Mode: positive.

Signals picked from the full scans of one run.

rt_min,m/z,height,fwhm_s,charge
0.72,441.875,7.3e1,4,-
0.72,231.927,6.9e1,4,-
0.72,452.899,6.7e1,3,-
0.73,111.009,3.5e2,5,-
0.73,213.916,2.1e2,4,-
0.73,114.989,1.5e2,4,1
0.73,202.973,1.4e2,4,-
0.73,524.906,1.2e2,2,-
0.73,412.923,1.1e2,3,-
0.76,320.864,8.9e2,2,-
0.76,322.865,4.1e2,2,-
0.76,236.906,2.0e2,2,-
0.77,526.754,2.8e2,3,-
0.78,542.729,4.1e2,3,-
0.78,274.874,3.2e2,4,-
0.78,460.767,1.7e2,4,-
0.78,190.913,1.2e2,3,-
0.78,223.025,6.2e1,2,-
0.79,380.768,4.2e2,2,-
0.79,208.885,4.1e2,3,-
0.79,632.648,2.9e2,2,-
0.79,616.674,2.1e2,4,-
0.79,702.633,1.4e2,2,-
0.79,1296.337,6.6e1,3,-
0.80,290.845,2.3e3,3,-
0.80,206.882,1.4e3,3,-
0.80,122.924,9.0e2,3,-
0.80,292.847,7.7e2,3,-
0.80,548.690,2.1e2,3,-
0.80,124.924,1.7e2,3,-
0.80,622.631,1.2e2,4,-
0.80,294.849,1.1e2,4,-
0.80,538.674,9.9e1,2,-
0.81,208.972,1.4e3,2,-
0.81,112.897,4.4e2,2,-
0.83,185.032,6.5e2,2,-
0.83,171.018,4.0e2,2,-
0.84,184.073,2.0e2,3,-
0.84,174.894,1.6e2,4,-
0.84,133.062,1.1e2,2,-
0.85,130.046,4.8e2,4,-
0.85,147.076,3.6e2,5,-
0.85,148.057,5.6e2,3,-
0.85,102.055,1.1e2,4,-
0.86,219.025,2.8e2,4,-
0.86,215.018,2.2e2,3,-
0.86,104.070,2.0e2,3,-
0.86,252.974,6.6e1,4,-
0.89,455.112,1.4e3,2,-
0.89,457.111,2.1e2,2,-
0.91,293.060,1.1e3,2,-
0.91,517.005,1.0e2,3,-
0.91,116.067,5.2e2,3,1
0.92,543.127,5.2e2,3,1
0.92,365.104,4.5e2,4,1
0.92,276.118,4.5e2,2,-
0.92,325.110,2.6e2,3,-
0.92,490.178,2.5e2,3,-
0.92,489.196,1.7e2,5,-
0.92,127.039,1.5e2,3,-
0.92,503.206,1.4e2,2,-
0.92,123.054,1.4e2,2,-
0.92,161.093,1.1e2,3,-
0.92,666.177,1.1e2,2,-
0.92,145.046,8.9e1,5,-
0.92,247.046,8.8e1,2,-
0.93,263.015,5.3e2,8,-
0.93,723.193,4.0e2,3,-
0.93,514.124,2.1e2,3,-
0.93,349.072,1.9e2,3,-
0.93,484.117,1.8e2,2,-
0.93,673.172,1.5e2,3,1
0.93,707.209,1.5e2,2,-
0.93,476.167,1.4e2,3,-
0.93,145.051,9.8e1,4,-
0.93,217.130,9.0e1,3,-
0.93,152.057,8.7e1,3,-
0.93,112.051,8.2e1,2,-
0.93,133.060,7.7e1,8,-
0.93,261.038,7.6e1,3,-
0.94,381.063,3.1e3,3,-
0.94,382.078,8.9e2,5,-
0.94,383.077,7.1e2,4,-
0.94,1032.292,7.6e1,4,-
0.95,460.200,4.5e2,4,-
0.96,859.123,1.0e2,3,-
0.96,247.042,8.3e1,13,-
0.96,118.085,3.7e2,3,-
0.96,517.004,1.4e2,6,-
0.97,277.034,1.6e2,7,-
0.97,623.061,8.5e1,3,-
0.97,227.018,6.7e1,5,-
0.98,242.988,6.2e2,4,-
0.98,244.989,7.7e1,3,-
0.99,280.947,1.1e2,4,-
1.07,277.030,7.1e1,4,-
1.21,543.130,7.9e1,4,-
1.23,276.118,7.3e1,4,-
1.31,152.057,8.8e1,3,-
1.32,348.067,1.1e3,3,1
1.32,118.085,3.0e2,3,-
1.32,136.062,6.7e1,3,-
1.32,217.130,6.4e1,3,-
1.33,146.092,8.1e1,3,-
1.42,150.058,1.9e2,6,1
1.42,133.033,1.0e2,5,1
1.49,242.990,2.2e2,6,-
1.49,169.013,2.0e2,4,-
1.49,113.024,7.3e1,4,-
1.49,125.024,7.3e1,4,-
1.49,227.020,7.1e1,4,-
1.49,462.986,6.5e1,3,-
1.49,222.060,6.2e1,5,-
1.50,449.973,8.9e1,4,-
1.51,393.982,2.2e2,4,1
1.51,438.984,1.6e2,4,-
1.51,230.992,6.3e1,4,-
1.52,437.971,2.1e2,4,-
1.52,129.018,1.8e2,5,-
1.52,139.002,1.6e2,5,-
1.54,337.089,3.7e2,4,2
1.54,673.179,1.2e2,5,-
1.79,123.043,2.7e2,7,1
1.80,322.083,4.9e2,3,2
1.80,643.165,4.2e2,4,-
1.81,330.060,1.6e2,3,-
1.81,514.131,9.4e1,4,-
1.81,645.164,7.3e1,4,-
1.82,332.136,2.2e2,3,-
1.84,229.155,7.9e1,9,-
1.84,113.034,1.2e2,4,1
1.87,182.077,7.2e2,5,-
1.87,484.118,9.6e1,4,-
1.88,165.053,4.5e2,8,-
1.88,613.157,3.9e2,3,1
1.88,307.078,3.5e2,3,2
1.88,136.075,2.5e2,5,-
1.88,183.084,1.4e2,4,-
1.88,147.043,9.3e1,3,-
1.88,166.060,7.6e1,5,-
1.89,346.056,1.7e2,3,-
1.89,101.023,1.4e2,5,-
1.89,269.161,9.0e1,4,-
1.89,308.084,8.7e1,4,-
1.89,289.975,7.1e1,3,-
1.89,241.156,6.9e1,7,-
1.95,132.098,5.2e2,4,-
1.95,348.069,3.5e2,4,1
1.98,269.108,6.0e2,3,-
1.98,136.060,4.1e2,3,-
2.01,233.150,6.7e1,3,-
2.04,132.095,6.5e2,3,-
2.04,152.056,1.8e2,5,1
2.04,284.100,1.3e2,3,-
2.04,133.105,1.1e2,4,-
2.10,261.147,7.5e1,3,-
2.11,334.160,1.5e2,3,-
2.16,229.155,1.3e2,5,1
2.18,261.147,1.4e2,3,-
2.20,568.134,1.3e2,3,-
2.21,568.142,9.2e1,5,-
2.27,203.140,1.1e2,2,-
2.29,538.124,1.6e2,4,-
2.30,538.130,1.4e2,4,-
2.33,283.132,6.3e1,4,-
2.55,120.074,7.6e2,2,-
2.55,167.091,2.5e2,3,-
2.55,121.084,1.8e2,3,-
2.55,131.051,9.3e1,3,-
2.55,149.061,7.0e1,4,-
2.60,434.164,1.1e2,6,-
2.60,311.125,7.9e1,3,-
2.60,434.157,1.0e2,3,-
2.64,384.115,2.2e2,3,-
2.65,203.140,9.1e1,3,-
2.71,220.120,4.5e2,3,1
2.71,308.091,6.3e1,3,-
2.72,219.134,3.2e2,3,-
2.76,246.144,6.7e1,4,-
2.77,404.153,9.0e1,4,-
2.77,219.050,1.4e2,3,-
2.78,260.162,8.4e1,3,-
2.84,219.050,1.7e2,3,-
2.84,259.047,6.3e1,4,-
2.85,203.140,2.4e2,2,-
2.85,233.151,1.8e2,2,-
2.92,474.171,8.7e2,3,1
3.05,501.124,2.2e2,3,1
3.09,231.171,1.3e2,3,-
3.09,253.120,1.2e2,3,-
3.10,229.156,1.4e2,7,-
3.11,757.170,8.5e1,4,-
3.14,448.193,9.4e2,3,1
3.15,700.154,1.8e2,3,-
3.19,189.073,2.0e2,3,-
3.20,205.095,5.2e2,2,-
3.20,593.197,1.8e2,4,-
3.21,307.171,1.4e2,5,-
3.21,353.088,6.5e1,4,-
3.26,561.243,2.6e2,3,-
